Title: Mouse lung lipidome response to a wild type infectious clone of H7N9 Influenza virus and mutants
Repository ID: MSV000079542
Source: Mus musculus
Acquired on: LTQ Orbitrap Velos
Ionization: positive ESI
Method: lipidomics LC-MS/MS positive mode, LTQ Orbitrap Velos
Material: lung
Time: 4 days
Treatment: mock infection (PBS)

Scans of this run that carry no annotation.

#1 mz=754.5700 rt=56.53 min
(736.5947 51)
(735.4865 5)
(695.5131 52)
(694.7970 5)
(613.6052 24)
(574.6223 4)
(571.4895 7)
(392.2625 2)
(391.2867 39)
(390.2852 47)
(389.2831 25)
(366.8297 3)
(366.2206 47)
(365.2276 100)
(364.2401 82)
(267.2046 4)
(266.2185 3)

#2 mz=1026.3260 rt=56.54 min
(1009.9531 5)
(1008.9984 23)
(1008.0425 17)
(970.5911 15)
(968.8834 4)
(968.0514 9)
(963.3303 39)
(962.5726 17)
(905.2289 4)
(897.6257 4)
(811.6965 4)
(789.0371 5)
(787.0690 7)
(781.9479 6)
(729.3883 4)
(724.4780 5)
(717.1998 8)
(692.3658 4)
(651.2086 4)
(624.3458 4)
(577.5062 4)
(519.3280 10)
(503.1433 71)
(445.0582 20)
(429.9468 6)
(429.1068 100)
(416.1981 5)
(415.0810 6)
(371.1137 41)
(370.1936 4)
(355.0796 63)
(340.9415 34)
(281.0488 38)
(267.0797 8)
(265.1389 4)
(222.9939 4)

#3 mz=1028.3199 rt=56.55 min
(1010.7042 64)
(1009.9862 58)
(992.1166 24)
(983.9633 22)
(969.9779 57)
(968.8796 35)
(965.2996 87)
(912.0319 19)
(879.7377 24)
(869.0100 20)
(857.7655 23)
(834.6193 18)
(817.3497 29)
(787.6581 19)
(707.9840 22)
(648.3557 18)
(504.9875 46)
(504.1643 50)
(503.1901 50)
(447.2383 37)
(445.2012 30)
(431.0749 87)
(430.3069 77)
(429.3044 100)
(417.0950 25)
(372.1570 36)
(371.1949 70)
(357.1132 55)
(356.1599 66)
(355.1192 57)
(343.0474 18)
(342.1115 21)
(340.9130 33)
(281.9794 50)
(281.0555 73)
(250.9104 21)

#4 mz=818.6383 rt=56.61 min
(801.6764 3)
(800.6499 31)
(799.7401 4)
(782.7477 3)
(775.6588 10)
(774.6898 4)
(760.6238 100)
(759.5826 15)
(758.6749 6)
(755.6450 3)
(695.5905 3)
(678.2920 4)
(677.6038 67)
(676.6643 4)
(675.6843 2)
(639.1614 3)
(635.5085 3)
(634.4703 3)
(633.6417 59)
(632.8418 2)
(631.6879 2)
(565.1411 2)
(185.0499 2)
(184.0273 40)

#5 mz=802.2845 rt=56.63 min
(785.6635 5)
(784.6427 92)
(783.7219 22)
(759.6724 6)
(758.5728 27)
(757.5865 5)
(744.5988 14)
(743.5979 34)
(742.6384 44)
(741.7803 4)
(678.6907 5)
(677.7296 5)
(661.6046 10)
(660.6918 8)
(619.6337 7)
(618.6687 8)
(617.6196 7)
(519.2812 4)
(506.3871 4)
(503.1830 3)
(478.4209 3)
(445.0840 10)
(429.1865 6)
(418.3203 9)
(416.3008 33)
(414.3306 6)
(413.3221 19)
(390.2734 34)
(387.3724 8)
(385.4304 4)
(371.1020 9)
(355.0753 10)
(341.0323 5)
(198.0991 4)
(185.0397 3)
(184.0208 100)

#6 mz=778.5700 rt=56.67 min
(760.5900 45)
(759.6663 6)
(734.5336 3)
(637.5624 23)
(416.2790 3)
(394.2448 50)
(393.2723 100)
(392.2988 69)
(391.2657 4)
(390.2641 74)
(389.3243 27)
(388.2771 4)
(387.2693 25)
(386.2800 35)
(385.2717 17)
(184.0049 3)

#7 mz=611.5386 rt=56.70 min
(594.5481 6)
(593.5481 46)
(578.2396 7)
(575.5646 4)
(553.5475 4)
(537.4572 3)
(373.1271 3)
(372.1856 5)
(371.1439 7)
(357.0375 33)
(356.0467 80)
(355.0364 77)
(329.3983 4)
(313.2545 11)
(312.2785 9)
(311.2314 21)
(295.2844 3)
(285.2975 3)
(284.2299 35)
(283.2540 91)
(282.0247 5)
(281.1444 9)
(279.9206 6)
(279.2303 100)
(277.2713 12)
(267.0260 3)
(261.2315 3)
(259.3228 3)
(256.2259 6)
(255.1973 20)
(229.2478 4)
(222.0691 3)
(221.1135 6)
(201.1904 3)
(145.0316 3)
(135.1392 3)

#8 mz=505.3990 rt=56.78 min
(497.2823 10)
(490.1301 10)
(489.1363 39)
(488.4915 24)
(487.4693 100)
(477.5080 8)
(475.0581 6)
(470.4426 13)
(469.4026 12)
(463.4257 10)
(461.4170 8)
(460.4055 49)
(459.7521 9)
(447.2826 62)
(446.4367 20)
(445.3553 22)
(443.5403 5)
(442.2919 7)
(431.4832 8)
(426.3873 5)
(417.2114 39)
(407.3533 8)
(405.4696 6)
(401.1500 5)
(343.1509 9)
(332.2462 6)
(300.2280 12)
(284.3083 5)
(283.0766 35)
(282.0449 21)
(281.0194 36)
(266.3297 8)
(221.1322 16)
(211.1425 5)
(184.0561 19)
(182.0397 5)

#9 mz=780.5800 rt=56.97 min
(762.6366 30)
(761.7197 6)
(721.5526 14)
(639.6079 8)
(597.5498 3)
(395.3096 4)
(394.3016 6)
(393.2858 6)
(392.2614 44)
(391.2880 100)
(390.3049 84)
(389.3778 17)
(387.2757 2)
(184.0102 4)

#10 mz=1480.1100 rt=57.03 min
(1461.7655 5)
(1421.3013 6)
(1186.9792 4)
(1050.6658 7)
(943.8673 16)
(918.8390 18)
(917.7399 28)
(903.8584 15)
(855.5051 5)
(800.7969 6)
(775.9431 20)
(774.7807 17)
(764.8067 7)
(763.7881 5)
(762.6703 100)
(761.6796 81)
(760.7449 65)
(757.8615 8)
(756.7030 19)
(748.7419 51)
(746.6021 12)
(745.7637 26)
(744.3067 6)
(736.2232 5)
(734.6643 48)
(732.6531 64)
(731.7075 6)
(720.6152 66)
(719.5718 57)
(718.7017 75)
(697.5723 8)
(693.8064 9)
(692.6973 10)
(678.6897 11)
(669.4520 6)
(622.5099 5)

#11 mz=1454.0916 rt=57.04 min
(1436.0126 4)
(1435.3314 2)
(1426.2029 5)
(1409.9600 4)
(1395.6261 23)
(1368.1785 3)
(1310.0295 7)
(1169.7812 6)
(1021.7981 6)
(919.8679 7)
(918.8993 5)
(917.6958 6)
(859.6324 2)
(842.7014 2)
(820.6594 5)
(750.6986 12)
(749.6936 25)
(748.6854 20)
(737.8135 3)
(736.8317 27)
(735.6639 95)
(734.6764 60)
(733.9304 14)
(720.6481 51)
(719.6244 100)
(718.5890 28)
(706.6554 5)
(702.9481 4)

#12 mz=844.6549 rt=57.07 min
(827.7825 3)
(826.7745 21)
(808.7262 4)
(801.6801 6)
(800.4366 5)
(798.7667 3)
(786.6775 69)
(785.6233 10)
(784.7905 6)
(781.9500 3)
(757.3451 2)
(746.9250 5)
(714.9005 2)
(703.5923 27)
(682.7203 9)
(679.2798 3)
(660.7351 3)
(659.6637 100)
(650.9681 2)
(605.5499 5)
(595.3932 2)
(564.3439 3)
(563.3318 3)
(522.2520 3)
(503.1749 6)
(397.4161 3)
(355.0843 3)
(341.3654 3)
(327.3756 3)
(281.0356 2)
(184.0801 13)

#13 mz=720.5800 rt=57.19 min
(675.5906 2)
(579.5994 3)
(480.3137 5)
(479.3514 5)
(185.9980 11)
(184.9626 26)
(183.9776 100)

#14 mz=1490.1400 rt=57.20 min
(1430.9894 7)
(1233.7131 15)
(1070.0972 7)
(970.6979 22)
(969.7406 9)
(943.1731 7)
(930.1964 9)
(911.6661 12)
(869.8107 8)
(868.5221 12)
(856.4795 7)
(828.6396 7)
(820.1306 11)
(814.6145 8)
(802.6887 8)
(800.8247 11)
(788.6987 24)
(787.6480 18)
(786.7638 83)
(785.7090 8)
(772.6967 10)
(771.7112 30)
(757.6393 8)
(756.6398 100)
(748.7911 19)
(734.5265 12)
(733.7347 11)
(732.7407 54)
(718.5385 24)
(704.6312 22)
(703.6353 7)
(702.6245 10)
(697.7390 13)
(573.5408 8)
(551.5739 14)
(471.5558 8)

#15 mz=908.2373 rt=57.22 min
(429.0891 10)
(415.0356 4)
(371.1012 2)
(359.0284 48)
(355.0698 100)
(344.9794 2)
(341.0175 29)
(305.9811 8)
(299.0619 38)
(297.0803 2)
(285.0096 42)
(281.0513 28)
(266.9987 9)
(225.0428 11)
(223.0632 16)
(221.0829 2)
(184.0735 3)
(167.0554 4)
(149.0450 11)

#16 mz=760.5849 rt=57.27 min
(743.4913 7)
(742.4843 24)
(724.5186 3)
(717.6023 3)
(702.5833 8)
(701.4491 19)
(690.7451 2)
(662.5508 2)
(619.5941 4)
(577.4800 2)
(505.0192 6)
(281.2054 3)
(184.0557 100)

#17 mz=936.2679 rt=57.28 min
(919.6836 12)
(918.0842 57)
(877.6559 9)
(864.7224 9)
(859.8971 12)
(857.7096 8)
(844.7996 9)
(798.1472 7)
(785.8876 17)
(751.6501 8)
(729.0026 27)
(711.2041 8)
(684.2344 11)
(652.3569 16)
(646.3090 12)
(639.1995 21)
(637.7416 20)
(630.6721 12)
(629.4739 9)
(593.1217 8)
(563.1337 8)
(529.4771 15)
(519.2078 13)
(502.9879 15)
(491.2027 9)
(445.1896 100)
(429.0895 22)
(385.1308 9)
(371.1575 53)
(358.0837 8)
(355.0528 36)
(341.0345 28)
(297.1945 9)
(280.9761 28)
(267.1335 21)
(251.1338 15)

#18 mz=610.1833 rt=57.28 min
(418.9958 8)
(415.0371 10)
(400.9853 15)
(355.0702 100)
(344.9768 7)
(299.0622 23)
(285.0100 41)
(283.2636 3)
(281.0516 18)
(266.9992 7)
(239.0951 16)
(225.0431 3)
(221.0845 33)
(167.0556 4)
(149.0450 20)

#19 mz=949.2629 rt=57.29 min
(932.1381 11)
(931.5067 100)
(921.4071 7)
(914.7646 9)
(905.8115 14)
(903.9695 7)
(890.6320 25)
(889.5194 21)
(888.7229 8)
(879.6439 10)
(875.7511 15)
(867.8994 13)
(857.4048 11)
(809.6475 19)
(803.6378 15)
(775.5698 7)
(767.8992 8)
(756.7175 7)
(754.5510 17)
(753.1536 10)
(751.5616 16)
(743.6169 16)
(740.2257 8)
(709.5081 8)
(694.2339 7)
(682.5284 7)
(677.3455 8)
(660.8045 10)
(647.5806 9)
(646.5652 7)
(593.4637 7)
(467.3829 12)
(307.0275 9)
(296.9996 7)
(242.1685 8)
(239.2497 10)

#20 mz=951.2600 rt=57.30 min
(933.7938 100)
(917.9868 35)
(893.3529 42)
(888.6519 20)
(877.7152 19)
(830.6002 18)
(819.3737 14)
(818.6123 12)
(813.6219 19)
(790.9209 26)
(773.9896 30)
(761.0615 7)
(757.8784 27)
(751.4847 40)
(744.2024 31)
(736.4753 32)
(720.6873 33)
(712.2762 37)
(710.2965 9)
(673.7766 10)
(665.5392 8)
(656.6811 17)
(650.5431 25)
(649.4880 12)
(647.6617 16)
(633.6061 24)
(612.5097 17)
(550.4655 19)
(432.0479 12)
(366.1760 28)
(365.0064 37)
(353.2143 9)
(345.3295 53)
(339.3236 18)
(299.1070 13)
(209.0548 10)

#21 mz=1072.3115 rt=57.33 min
(1038.3843 100)
(1037.7167 20)
(1036.8226 8)
(1021.4983 3)
(816.3523 3)
(815.4554 2)
(578.3385 6)
(577.1979 4)
(519.1967 3)
(504.2483 17)
(503.1977 16)
(446.2065 6)
(445.2784 6)
(430.2144 18)
(429.1669 37)
(372.2616 5)
(371.1080 7)
(356.0790 17)
(355.1517 38)
(342.1057 5)
(341.0563 5)
(325.0732 2)
(299.0923 2)
(282.1394 5)
(281.1136 13)
(267.0011 9)

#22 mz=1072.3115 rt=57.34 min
(1037.1703 100)
(1035.4171 5)
(1021.2749 4)
(799.2762 4)
(577.0945 8)
(519.2174 4)
(503.0511 25)
(445.1785 10)
(429.0266 36)
(415.0054 2)
(371.0519 11)
(355.0367 45)
(341.0112 11)
(324.9913 3)
(280.9828 17)
(266.9894 7)
(264.9648 2)
(251.0043 3)
(248.9260 2)

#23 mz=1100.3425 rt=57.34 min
(1038.3861 56)
(1037.6577 7)
(1036.5308 4)
(1022.2292 5)
(799.4039 5)
(668.0037 3)
(593.1746 3)
(578.1993 8)
(577.2390 10)
(520.1868 5)
(504.1638 28)
(503.1531 28)
(498.4960 7)
(465.4246 3)
(446.2325 12)
(445.2274 21)
(430.1248 45)
(429.0912 39)
(416.1828 3)
(415.1198 8)
(372.1958 12)
(371.0276 24)
(356.1396 46)
(355.0258 100)
(342.0087 12)
(341.0219 15)
(327.1841 3)
(324.9749 8)
(295.1590 4)
(282.1652 7)
(281.0818 31)
(267.0748 5)
(264.9773 5)
(252.1735 4)
(251.1336 5)
(249.0271 5)

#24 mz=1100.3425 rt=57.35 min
(1037.2671 45)
(1036.0957 6)
(815.2261 3)
(799.1466 5)
(798.1959 2)
(741.2736 3)
(593.1388 3)
(577.1865 14)
(576.5409 2)
(519.2142 9)
(503.0701 50)
(445.1147 23)
(429.0392 80)
(415.0754 2)
(371.1826 29)
(355.8879 3)
(355.0409 100)
(342.0044 3)
(340.9451 24)
(327.0196 4)
(325.0313 7)
(297.0547 2)
(280.9692 37)
(266.9723 13)
(250.9501 3)

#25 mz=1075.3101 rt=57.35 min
(1040.0995 100)
(1038.0746 2)
(580.2255 3)
(579.3650 2)
(506.2146 5)
(505.1795 4)
(504.2602 8)
(503.1588 4)
(447.1989 4)
(446.1298 4)
(445.0988 3)
(432.2591 4)
(431.1755 6)
(430.1904 6)
(429.1946 6)
(373.1089 4)
(372.1080 5)
(371.1299 5)
(358.0840 6)
(357.1718 12)
(356.1605 12)
(355.0922 18)
(343.1093 2)
(341.9930 3)
(341.1053 5)
(327.1257 2)
(283.1665 3)
(282.0439 6)
(281.0871 9)
(267.0356 2)

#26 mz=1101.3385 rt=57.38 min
(1041.6898 6)
(1040.8865 7)
(1040.2650 94)
(1039.4812 31)
(1022.7252 9)
(667.1959 6)
(578.1729 7)
(521.2587 8)
(520.2269 8)
(519.0188 6)
(506.1586 25)
(505.1432 32)
(504.1234 82)
(503.1765 23)
(446.3672 21)
(445.0123 15)
(432.1086 32)
(430.9935 24)
(430.1185 27)
(429.1818 44)
(415.0543 13)
(373.1581 33)
(372.0951 19)
(371.0691 33)
(358.0928 11)
(357.1369 58)
(356.1450 100)
(355.0779 98)
(343.9426 9)
(343.0269 17)
(341.3109 13)
(283.0613 9)
(282.0420 23)
(281.0569 43)
(266.8157 20)
(250.0280 6)

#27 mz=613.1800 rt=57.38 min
(421.9941 23)
(420.9938 16)
(403.9825 39)
(402.9826 32)
(401.9840 16)
(358.0682 69)
(357.0680 70)
(356.0707 59)
(355.0702 30)
(346.9747 16)
(302.0600 24)
(301.0592 38)
(300.0624 35)
(299.0622 36)
(288.0070 50)
(287.0068 100)
(286.0098 86)
(285.0098 92)
(284.0495 14)
(283.0485 30)
(282.0521 30)
(281.0514 26)
(268.9964 17)
(267.9991 14)
(266.9988 16)
(241.0914 18)
(240.0956 21)
(239.0949 33)
(224.0820 14)
(223.0807 35)
(222.0846 42)
(221.0844 74)
(167.0555 18)
(151.0416 28)
(150.0435 21)
(149.0449 90)

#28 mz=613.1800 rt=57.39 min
(596.2623 5)
(595.2981 3)
(580.1802 11)
(579.1133 4)
(374.1360 5)
(373.1237 5)
(372.0905 4)
(371.1146 3)
(358.1254 80)
(357.1163 100)
(356.1358 70)
(355.1499 46)
(284.1267 3)
(283.0674 5)
(282.0816 4)
(281.1037 4)
(223.0880 4)
(222.0862 4)
(221.1018 5)

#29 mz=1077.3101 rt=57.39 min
(1077.3115 100)
(1042.1415 43)
(1040.4453 2)
(1026.0793 2)
(579.2219 2)
(508.2480 1)
(507.1572 2)
(506.1595 3)
(505.1040 3)
(504.2447 2)
(503.1438 2)
(447.1508 1)
(446.2011 1)
(433.0842 2)
(432.0630 3)
(431.0911 5)
(430.1307 2)
(429.1342 2)
(374.2032 1)
(373.1443 1)
(371.1272 2)
(359.1174 2)
(358.0320 4)
(357.0268 6)
(356.0195 5)
(355.0069 5)
(344.0022 1)
(343.0913 1)
(342.0233 1)
(283.0453 2)
(282.0065 2)
(281.0571 2)

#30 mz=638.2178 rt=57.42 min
(629.2909 5)
(621.3256 36)
(620.6545 29)
(619.6549 16)
(606.8506 5)
(602.6317 3)
(593.4179 11)
(592.6737 4)
(591.4307 3)
(582.4036 39)
(581.3434 62)
(577.0004 5)
(561.2603 9)
(550.3628 10)
(525.4482 3)
(521.5342 4)
(519.9361 3)
(518.9922 100)
(517.1322 6)
(503.0938 3)
(489.2980 4)
(446.2117 7)
(429.1352 56)
(416.2126 7)
(415.1237 5)
(371.2572 10)
(355.1212 33)
(338.6517 5)
(310.3513 12)
(309.3158 9)
(299.2964 4)
(229.2755 4)
(221.1541 6)
(184.1870 4)
(175.1197 4)
(141.1640 6)
